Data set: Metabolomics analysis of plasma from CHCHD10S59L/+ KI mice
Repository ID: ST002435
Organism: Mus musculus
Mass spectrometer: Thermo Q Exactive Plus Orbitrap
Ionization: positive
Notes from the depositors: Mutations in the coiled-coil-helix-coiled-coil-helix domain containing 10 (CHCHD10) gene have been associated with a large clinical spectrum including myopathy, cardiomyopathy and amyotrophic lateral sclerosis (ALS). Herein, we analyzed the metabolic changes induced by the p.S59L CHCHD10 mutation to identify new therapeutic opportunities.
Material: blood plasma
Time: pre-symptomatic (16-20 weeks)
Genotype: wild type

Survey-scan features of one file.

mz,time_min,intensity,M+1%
150.059,6.95,3.3e6,7
844.529,6.96,6.3e6,50
806.572,6.96,3.3e7,52
76.077,6.97,3.2e7,0
151.144,6.97,7.8e6,6
782.572,7.01,5.1e7,50
820.528,7.01,1.4e7,48
812.619,7.02,1.3e7,52
780.557,7.04,3.1e6,51
800.619,7.07,3.5e6,47
822.542,7.09,4.5e6,49
790.625,7.09,5.3e6,23
786.603,7.11,3.3e8,48
784.588,7.11,5.2e7,50
824.559,7.11,2.8e7,48
808.585,7.11,2.7e6,50
782.572,7.13,1.3e7,51
774.602,7.13,4.3e6,45
772.588,7.15,1.1e7,49
806.557,7.15,3.0e6,-
343.296,7.15,2.7e6,25
798.542,7.17,1.6e7,41
760.585,7.19,2.1e8,39
184.074,7.19,1.2e7,6
146.081,7.19,8.2e6,-
125.000,7.19,3.4e6,-
98.985,7.19,2.5e6,-
758.572,7.20,4.7e8,48
796.527,7.21,3.0e7,45
756.557,7.21,4.6e6,52
746.608,7.21,4.3e6,-
780.554,7.21,3.1e6,47
763.602,7.21,6.9e6,26
744.593,7.22,2.1e6,47
746.571,7.23,2.9e6,50
803.601,7.23,2.4e6,36
744.556,7.24,2.2e6,47
733.560,7.26,3.4e6,-
816.577,7.27,2.9e7,47
732.556,7.27,7.7e6,-
838.535,7.27,2.1e6,50
800.582,7.28,2.7e7,48
798.567,7.28,4.8e6,47
772.527,7.29,6.2e6,43
734.571,7.30,5.8e7,45
814.562,7.30,5.5e6,49
776.578,7.31,2.3e6,40
828.541,7.32,2.9e6,49
774.565,7.37,1.2e7,39
788.546,7.37,5.3e7,46
826.502,7.37,5.7e6,45
810.504,7.37,4.7e6,50
772.551,7.38,4.5e7,47
132.102,7.42,2.9e6,6
151.116,7.42,2.2e6,9
150.113,7.43,3.1e7,0
786.531,7.46,3.9e6,-
378.782,7.46,3.7e6,40
818.593,7.49,1.5e7,48
246.171,7.50,2.3e6,-
120.102,7.52,1.0e7,-
102.092,7.53,3.3e6,-
118.087,7.58,2.4e7,6
72.082,7.58,2.3e7,5
790.562,7.60,3.3e7,46
828.515,7.60,4.1e6,50
804.541,7.60,2.6e6,51
732.484,7.70,2.3e6,-
159.077,7.77,2.2e6,8
718.468,7.82,2.2e6,44
704.452,7.86,3.9e6,42
806.557,7.88,2.2e6,46
678.472,7.94,2.5e7,39
690.473,7.94,2.6e6,39
716.428,7.94,2.2e6,38
680.452,7.95,2.3e6,35
676.457,7.98,5.3e6,40
232.155,8.04,1.7e7,12
104.107,8.08,6.2e8,6
58.066,8.09,2.2e6,-
104.108,8.09,6.7e8,5
60.082,8.09,3.6e6,4
105.111,8.10,3.6e7,0
694.468,8.13,7.0e6,36
674.442,8.13,2.2e6,-
650.441,8.15,5.0e7,37
664.456,8.15,8.9e6,38
662.441,8.15,5.1e6,40
688.397,8.15,3.6e6,34
672.423,8.16,2.2e6,-
652.447,8.17,4.2e6,16
636.389,8.29,3.6e6,33
706.468,8.31,4.0e6,40
666.436,8.34,1.3e7,36
813.687,8.36,7.7e6,49
811.672,8.36,4.9e6,59
646.410,8.37,3.2e6,38
636.425,8.38,1.6e7,36
652.420,8.47,3.3e6,37
660.426,8.49,2.2e6,39
160.134,8.50,7.9e7,9
120.066,8.51,3.4e6,6
648.425,8.53,3.5e6,37
632.394,8.53,2.9e6,37
137.071,8.57,1.9e7,8
676.421,8.62,3.9e6,37
622.410,8.62,3.5e6,-
646.410,8.64,2.2e6,37
634.410,8.66,2.9e6,-
303.885,8.68,3.0e6,-
218.139,8.72,1.1e7,10
678.436,8.73,3.3e6,39
620.394,8.75,4.1e6,35
303.885,8.77,2.6e6,-
705.584,8.79,2.7e6,17
303.885,8.80,3.4e6,-
494.813,8.80,2.7e6,-
470.813,8.80,2.5e6,-
223.989,8.80,2.5e6,-
471.797,8.80,2.2e6,-
703.577,8.81,2.9e7,43
638.405,8.81,8.9e6,34
701.561,8.82,7.3e6,42
622.410,8.86,2.6e7,35
90.056,8.86,6.4e6,4
689.561,8.86,3.4e6,40
606.378,8.87,9.4e6,30
636.389,8.91,3.7e6,36
116.071,8.92,8.8e7,5
70.066,8.92,1.6e7,5
650.405,8.95,6.6e6,36
620.394,8.95,4.1e6,34
610.373,9.00,1.2e7,33
608.393,9.02,1.4e7,36
636.389,9.02,3.5e6,37
638.441,9.05,4.0e6,32
624.389,9.06,4.8e6,35
594.378,9.08,3.8e7,33
606.378,9.12,2.3e6,-
118.087,9.22,9.2e6,6
580.362,9.24,3.3e7,30
596.357,9.26,1.5e7,30
568.341,9.27,2.7e6,34
148.061,9.32,2.9e6,5
544.341,9.34,5.8e6,32
184.074,9.37,2.8e6,6
524.372,9.38,8.9e7,29
546.356,9.38,2.7e6,33
90.056,9.43,5.6e6,-
522.357,9.44,3.0e7,30
552.403,9.48,4.7e6,31
510.357,9.48,2.1e6,29
146.118,9.49,1.5e7,8
206.127,9.50,2.3e6,14
85.029,9.51,2.8e6,5
204.123,9.51,3.4e8,10
520.341,9.55,4.9e7,27
550.388,9.56,6.0e6,32
430.127,9.56,2.2e6,21
538.388,9.58,8.2e6,32
568.341,9.59,2.0e7,33
496.341,9.59,2.4e8,26
184.073,9.59,8.4e6,5
534.297,9.60,3.6e6,27
518.323,9.60,2.5e6,30
627.411,9.61,5.2e6,38
132.077,9.63,1.6e8,4
90.056,9.63,3.3e6,3
263.147,9.64,3.0e6,10
544.340,9.65,3.3e7,31
655.442,9.65,2.2e7,33
562.328,9.66,5.2e6,31
104.108,9.67,5.0e6,-
524.372,9.67,6.1e8,29
546.356,9.69,1.0e7,34
494.325,9.69,2.9e6,24
535.357,9.69,2.8e6,58
104.108,9.69,5.7e6,7
104.071,9.71,7.3e6,5
151.036,9.72,5.7e6,4
522.356,9.74,2.3e8,29
560.313,9.75,4.5e6,30
542.325,9.75,3.9e6,33
510.357,9.77,2.2e7,29
130.050,9.81,2.5e7,5
558.297,9.81,4.5e6,31
84.045,9.81,4.1e6,-
147.077,9.81,4.3e7,6
520.340,9.84,2.6e8,29
508.341,9.84,2.4e6,34
519.326,9.84,2.2e6,45
184.074,9.87,5.3e6,6
507.325,9.87,2.9e6,63
496.341,9.88,1.1e9,26
478.329,9.88,2.6e6,37
534.297,9.89,1.1e7,23
518.323,9.89,6.1e6,-
104.107,9.90,7.1e6,7
523.299,9.90,3.0e6,48
510.393,9.95,2.2e6,29
